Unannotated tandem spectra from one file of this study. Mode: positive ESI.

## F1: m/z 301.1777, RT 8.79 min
strong (>30%): 301.178
weak (<5%): 255.113

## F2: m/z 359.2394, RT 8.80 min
strong (>30%): 359.240
weak (<5%): 87.044

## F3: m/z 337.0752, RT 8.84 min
strong (>30%): 337.075
weak (<5%): 111.963 165.930 215.811

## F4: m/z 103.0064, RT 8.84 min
strong (>30%): 88.991
medium (5-30%): 75.100 86.096 90.060 97.952

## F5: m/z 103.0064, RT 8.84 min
strong (>30%): 88.991
medium (5-30%): 75.100 86.096 90.060 97.952

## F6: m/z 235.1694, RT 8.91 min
strong (>30%): 235.170
medium (5-30%): 179.107

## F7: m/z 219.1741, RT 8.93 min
strong (>30%): 219.174
medium (5-30%): 98.975 116.986
weak (<5%): 134.996 153.007 177.007 177.018 195.018 203.143

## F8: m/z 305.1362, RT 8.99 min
strong (>30%): 305.136
weak (<5%): 261.146

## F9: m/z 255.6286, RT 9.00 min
strong (>30%): 98.975 116.986 177.007 195.018
medium (5-30%): 75.038 77.079 87.077 88.987 134.997 145.062 146.861 168.865 195.137 244.029

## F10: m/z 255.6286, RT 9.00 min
strong (>30%): 98.975 116.986 177.007 195.018
medium (5-30%): 75.038 77.079 87.077 88.987 134.997 145.062 146.861 168.865 195.137 244.029

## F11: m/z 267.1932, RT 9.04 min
strong (>30%): 267.193
medium (5-30%): 116.986 168.939 235.171

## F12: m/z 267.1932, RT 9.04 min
strong (>30%): 267.193
medium (5-30%): 116.986 168.939 235.171

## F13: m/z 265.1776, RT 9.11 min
strong (>30%): 223.133
medium (5-30%): 265.178

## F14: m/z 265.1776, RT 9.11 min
strong (>30%): 223.133
medium (5-30%): 265.178

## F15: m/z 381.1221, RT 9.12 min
strong (>30%): 88.911 103.124 142.830 151.938 211.980 259.123 281.106

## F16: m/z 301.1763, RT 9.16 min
strong (>30%): 301.177
medium (5-30%): 113.004 121.037 229.161 245.179 277.038 287.992

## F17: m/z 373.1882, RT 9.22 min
strong (>30%): 87.044 275.152 313.293 355.262
medium (5-30%): 88.047 245.153 257.142 299.152 312.289 313.168 317.163 331.179 337.252
weak (<5%): 213.164 293.164 319.242

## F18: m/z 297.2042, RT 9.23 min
strong (>30%): 297.204
weak (<5%): 107.049 164.129 176.801 223.133 250.099

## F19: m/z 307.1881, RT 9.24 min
strong (>30%): 98.976 116.986 134.997
medium (5-30%): 97.094 183.169 244.890 245.205

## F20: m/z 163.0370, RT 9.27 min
strong (>30%): 98.975 116.986
medium (5-30%): 134.997
weak (<5%): 163.039

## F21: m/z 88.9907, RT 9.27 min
strong (>30%): 77.202

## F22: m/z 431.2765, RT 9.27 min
strong (>30%): 431.277

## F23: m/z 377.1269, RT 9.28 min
strong (>30%): 197.081 297.065 335.153 353.164
medium (5-30%): 253.074 271.086 279.054 315.075 377.127
weak (<5%): 263.129 317.143

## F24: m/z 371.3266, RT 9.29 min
strong (>30%): 268.264

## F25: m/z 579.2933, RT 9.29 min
strong (>30%): 94.065 113.939 223.066 253.867 383.181 428.314 466.976

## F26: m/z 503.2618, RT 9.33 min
strong (>30%): 102.078 158.182 194.778 301.361 403.366

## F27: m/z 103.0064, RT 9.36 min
strong (>30%): 88.991
medium (5-30%): 90.060

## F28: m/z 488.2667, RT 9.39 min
strong (>30%): 488.267
weak (<5%): 89.065 129.071 161.117 170.025 217.776 417.057 449.041 470.257

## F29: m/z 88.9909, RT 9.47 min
strong (>30%): 76.936 78.947 79.104

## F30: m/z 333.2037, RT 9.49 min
strong (>30%): 319.192 333.204
medium (5-30%): 237.114 318.199 320.196
weak (<5%): 171.032 301.183
